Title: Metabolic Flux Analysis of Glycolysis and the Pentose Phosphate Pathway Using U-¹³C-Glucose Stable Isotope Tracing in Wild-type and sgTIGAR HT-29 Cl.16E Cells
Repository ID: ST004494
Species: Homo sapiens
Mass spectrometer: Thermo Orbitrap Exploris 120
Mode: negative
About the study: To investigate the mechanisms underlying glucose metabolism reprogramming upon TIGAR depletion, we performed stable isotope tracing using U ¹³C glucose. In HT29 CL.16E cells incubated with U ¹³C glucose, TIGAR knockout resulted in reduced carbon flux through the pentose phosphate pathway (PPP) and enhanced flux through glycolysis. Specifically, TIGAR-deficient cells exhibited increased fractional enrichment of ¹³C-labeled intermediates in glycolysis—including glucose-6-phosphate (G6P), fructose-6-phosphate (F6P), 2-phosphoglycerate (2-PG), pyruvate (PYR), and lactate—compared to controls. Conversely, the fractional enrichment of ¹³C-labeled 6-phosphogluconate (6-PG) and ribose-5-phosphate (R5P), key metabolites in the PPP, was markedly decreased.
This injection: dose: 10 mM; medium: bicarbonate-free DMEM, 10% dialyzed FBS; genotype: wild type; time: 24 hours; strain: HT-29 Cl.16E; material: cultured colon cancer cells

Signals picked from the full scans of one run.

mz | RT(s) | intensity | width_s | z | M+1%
217.0030 | 395 | 1.2e6 | 7 | - | -
255.4734 | 395 | 8.8e5 | 6 | 1 | 23
114.0301 | 395 | 7.9e5 | 3 | - | -
500.4678 | 395 | 4.6e5 | 3 | 2 | 90
533.9362 | 395 | 2.5e5 | 4 | - | -
254.4701 | 395 | 7.0e5 | 4 | - | -
402.9949 | 395 | 5.5e5 | 5 | - | -
511.9543 | 395 | 3.0e5 | 4 | - | -
251.9617 | 395 | 2.9e5 | 4 | - | -
202.0263 | 395 | 2.5e5 | 6 | - | -
179.0293 | 396 | 9.8e5 | 1 | - | -
114.0301 | 396 | 6.7e5 | 3 | - | -
175.0248 | 396 | 7.2e5 | 2 | - | -
157.0143 | 396 | 7.1e5 | 2 | - | -
85.0295 | 396 | 2.8e5 | 8 | - | -
133.0053 | 396 | 2.2e5 | 7 | - | -
89.0429 | 396 | 6.5e5 | 10 | - | -
562.0507 | 396 | 2.9e5 | 3 | - | -
131.0261 | 396 | 2.8e5 | 7 | - | -
659.1220 | 396 | 2.4e5 | 2 | - | -
179.0293 | 397 | 1.1e6 | 4 | - | -
133.0328 | 397 | 6.1e5 | 10 | - | -
88.0121 | 397 | 5.4e5 | 6 | - | -
563.5556 | 397 | 3.8e5 | 3 | - | -
135.0121 | 397 | 3.5e5 | 9 | - | -
173.0091 | 397 | 7.1e5 | 9 | - | -
134.0361 | 397 | 6.4e5 | 4 | - | -
176.0192 | 397 | 4.2e5 | 6 | - | -
199.0441 | 397 | 3.6e5 | 9 | - | -
563.0543 | 397 | 3.0e5 | 4 | - | -
624.1749 | 397 | 2.8e5 | 4 | - | -
885.1377 | 397 | 2.0e5 | 3 | - | -
309.5785 | 397 | 6.5e5 | 3 | - | -
342.0622 | 397 | 5.7e5 | 4 | - | -
88.0396 | 397 | 4.6e5 | 10 | - | -
634.1297 | 397 | 3.4e5 | 5 | - | -
313.1001 | 397 | 3.0e5 | 4 | - | -
277.1056 | 397 | 1.6e6 | 3 | 1 | 28
178.0259 | 397 | 1.4e6 | 6 | - | -
90.0188 | 397 | 1.3e6 | 9 | - | -
306.0767 | 397 | 1.0e6 | 4 | - | -
89.0154 | 397 | 7.7e5 | 10 | - | -
343.0655 | 397 | 7.6e5 | 4 | - | -
340.0554 | 397 | 6.9e5 | 3 | - | -
87.0087 | 397 | 6.7e5 | 6 | - | -
133.0143 | 397 | 6.0e5 | 12 | - | -
311.0838 | 397 | 5.8e5 | 3 | 2 | 38
275.0989 | 397 | 4.6e5 | 4 | - | -
198.0407 | 397 | 4.5e5 | 6 | - | -
88.0121 | 397 | 4.4e5 | 4 | - | -
564.0576 | 397 | 4.0e5 | 3 | 2 | 106
310.5817 | 397 | 3.5e5 | 4 | - | -
129.0194 | 397 | 3.3e5 | 7 | - | -
341.0589 | 397 | 3.1e5 | 3 | - | -
625.1787 | 397 | 2.6e5 | 3 | 1 | 57
258.0916 | 397 | 2.6e5 | 2 | - | -
297.0668 | 397 | 2.6e5 | 4 | - | -
319.5714 | 397 | 2.1e5 | 4 | - | -
312.0865 | 397 | 2.0e5 | 2 | - | -
304.0609 | 398 | 1.4e6 | 4 | - | -
276.1022 | 398 | 1.2e6 | 4 | - | -
338.0487 | 398 | 1.1e6 | 4 | 1 | 17
309.0773 | 398 | 9.6e5 | 4 | - | -
306.0674 | 398 | 9.4e5 | 4 | - | -
128.0354 | 398 | 6.6e5 | 5 | - | -
143.0462 | 398 | 6.2e5 | 3 | - | -
298.5719 | 398 | 3.9e5 | 2 | - | -
92.0345 | 398 | 3.5e5 | 17 | - | -
562.5522 | 398 | 3.4e5 | 3 | - | -
256.0850 | 398 | 3.0e5 | 4 | - | -
86.0328 | 398 | 3.0e5 | 10 | - | -
130.9986 | 398 | 2.8e5 | 6 | - | -
345.0720 | 398 | 2.7e5 | 4 | - | -
133.0521 | 398 | 2.5e5 | 4 | - | -
209.1548 | 398 | 2.0e5 | 2 | - | -
637.1403 | 398 | 1.2e6 | 6 | - | -
203.0866 | 398 | 1.2e6 | 5 | - | -
308.0739 | 398 | 1.1e6 | 4 | 2 | 63
642.1573 | 398 | 8.8e5 | 6 | - | -
279.1123 | 398 | 5.9e5 | 3 | - | -
310.0901 | 398 | 5.1e5 | 4 | - | -
300.5787 | 398 | 2.8e5 | 3 | 2 | 49
132.0487 | 398 | 2.3e5 | 4 | - | -
274.0956 | 398 | 1.3e6 | 4 | - | -
311.0935 | 398 | 7.2e5 | 4 | - | -
201.0709 | 398 | 6.5e5 | 4 | 1 | 25
259.0950 | 398 | 3.1e5 | 4 | - | -
299.5752 | 398 | 2.7e5 | 3 | - | -
145.0529 | 398 | 2.6e5 | 2 | - | -
317.0630 | 398 | 2.5e5 | 2 | - | -
74.0248 | 398 | 2.2e5 | 73 | - | -
639.1473 | 399 | 1.1e6 | 6 | - | -
175.0159 | 399 | 8.9e5 | 6 | - | -
177.0226 | 399 | 8.7e5 | 5 | - | -
633.1267 | 399 | 8.2e5 | 6 | - | -
112.0517 | 399 | 6.7e5 | 17 | - | -
254.0782 | 399 | 4.7e5 | 3 | - | -
132.0294 | 399 | 3.5e5 | 10 | - | -
134.0087 | 399 | 3.0e5 | 10 | - | -
312.0969 | 399 | 2.9e5 | 3 | - | -
130.0227 | 399 | 2.5e5 | 4 | - | -
300.0769 | 399 | 2.1e5 | 3 | - | -
318.0663 | 399 | 2.0e5 | 2 | - | -
192.0231 | 399 | 1.4e6 | 7 | - | -
305.5706 | 399 | 1.2e6 | 4 | - | -
273.0922 | 399 | 3.1e5 | 4 | - | -
344.0687 | 399 | 2.5e5 | 3 | - | -
638.1435 | 399 | 1.4e6 | 6 | - | -
635.1337 | 399 | 9.8e5 | 5 | - | -
643.1607 | 399 | 6.5e5 | 6 | 1 | 54
168.9894 | 399 | 5.1e5 | 38 | - | -
640.1506 | 399 | 1.3e6 | 5 | 1 | 53
671.0794 | 399 | 2.6e5 | 3 | - | -
660.1256 | 400 | 3.9e5 | 5 | - | -
672.0819 | 400 | 3.2e5 | 2 | - | -
673.0857 | 400 | 2.4e5 | 4 | - | -
667.0644 | 400 | 2.0e5 | 3 | - | -
676.0966 | 400 | 2.0e5 | 2 | - | -
636.1367 | 400 | 6.7e5 | 5 | - | -
662.1323 | 400 | 3.4e5 | 5 | - | -
674.0887 | 400 | 2.7e5 | 3 | 1 | 49
279.0219 | 400 | 2.6e5 | 3 | - | -
669.0725 | 400 | 2.3e5 | 3 | - | -
281.0375 | 400 | 9.8e5 | 5 | - | -
664.1394 | 401 | 3.1e5 | 3 | 1 | 51
655.1079 | 401 | 2.7e5 | 3 | 1 | 47
657.1150 | 401 | 2.5e5 | 5 | - | -
661.1292 | 401 | 2.9e5 | 3 | - | -
663.1360 | 401 | 2.0e5 | 3 | - | -
179.0294 | 401 | 6.7e5 | 2 | - | -
659.1222 | 401 | 3.5e5 | 4 | - | -
137.0277 | 402 | 8.5e5 | 14 | - | -
447.0339 | 402 | 7.0e5 | 5 | - | -
449.0406 | 402 | 4.9e5 | 5 | - | -
119.0171 | 402 | 3.3e5 | 12 | - | -
177.0225 | 402 | 2.7e5 | 1 | - | -
534.9521 | 402 | 2.0e5 | 4 | - | -
448.0373 | 402 | 7.8e5 | 5 | - | -
450.0440 | 402 | 3.1e5 | 5 | - | -
116.9286 | 402 | 5.3e5 | 2 | - | -
442.0171 | 402 | 4.9e5 | 4 | - | -
189.0405 | 403 | 5.2e5 | 3 | 1 | 8
78.9591 | 404 | 7.4e5 | 5 | - | -
116.9286 | 405 | 7.1e5 | 2 | - | -
146.9660 | 405 | 8.7e5 | 5 | - | -
272.8832 | 405 | 2.8e5 | 5 | - | -
116.9286 | 406 | 7.1e5 | 2 | - | -
191.0197 | 406 | 1.1e6 | 1 | - | -
195.9059 | 406 | 2.7e5 | 6 | - | -
133.0143 | 407 | 4.4e5 | 2 | - | -
116.9286 | 407 | 6.0e5 | 2 | - | -
134.8947 | 407 | 4.5e5 | 7 | - | -
179.0292 | 407 | 3.5e5 | 1 | - | -
90.0188 | 408 | 3.6e5 | 4 | - | -
317.9664 | 408 | 3.5e5 | 4 | - | -
295.9845 | 408 | 1.2e6 | 3 | - | -
636.0345 | 408 | 9.8e5 | 5 | - | -
78.9590 | 408 | 6.2e5 | 1 | - | -
175.0159 | 408 | 4.1e5 | 3 | - | -
89.0429 | 408 | 3.8e5 | 4 | - | -
87.0087 | 408 | 2.8e5 | 4 | - | -
92.0345 | 408 | 2.8e5 | 9 | - | -
636.5362 | 408 | 2.2e5 | 4 | - | -
88.0121 | 408 | 2.0e5 | 4 | - | -
114.0189 | 409 | 1.6e6 | 2 | - | -
112.0123 | 409 | 1.0e6 | 1 | - | -
410.0184 | 409 | 9.3e5 | 4 | - | -
178.0259 | 409 | 6.3e5 | 2 | - | -
294.9934 | 409 | 3.9e5 | 4 | - | -
409.0151 | 409 | 3.8e5 | 4 | - | -
402.9949 | 409 | 2.9e5 | 4 | - | -
584.0437 | 409 | 2.4e5 | 4 | - | -
194.0298 | 409 | 1.9e6 | 4 | 1 | 8
111.0088 | 409 | 1.8e6 | 3 | - | -
615.0559 | 409 | 1.8e6 | 4 | 1 | 6
113.0155 | 409 | 1.4e6 | 4 | - | -
411.0218 | 409 | 1.2e6 | 4 | 1 | 5
301.0137 | 409 | 4.8e5 | 3 | 1 | 10
118.0412 | 409 | 3.6e5 | 4 | - | -
629.0105 | 409 | 2.6e5 | 4 | - | -
624.5420 | 409 | 2.6e5 | 4 | 2 | 78
134.0361 | 409 | 2.4e5 | 4 | - | -
89.0154 | 409 | 2.3e5 | 4 | - | -
741.0229 | 409 | 2.2e5 | 5 | - | -
656.0098 | 409 | 2.0e5 | 5 | - | -
112.0122 | 409 | 1.2e6 | 4 | - | -
612.0458 | 409 | 9.7e5 | 4 | 1 | 64
589.0607 | 409 | 7.2e5 | 3 | - | -
635.0313 | 409 | 6.0e5 | 4 | 2 | 45
300.0103 | 409 | 5.4e5 | 4 | - | -
78.9590 | 409 | 5.1e5 | 2 | - | -
607.0293 | 409 | 4.0e5 | 4 | - | -
299.0069 | 409 | 3.8e5 | 4 | - | -
173.0092 | 409 | 3.0e5 | 4 | 1 | 12
203.0866 | 409 | 2.9e5 | 4 | - | -
614.0525 | 409 | 1.5e6 | 4 | - | -
637.0379 | 409 | 1.2e6 | 4 | 1 | 7
408.0117 | 409 | 7.2e5 | 4 | - | -
634.0278 | 409 | 6.9e5 | 4 | - | -
297.0002 | 409 | 4.4e5 | 4 | - | -
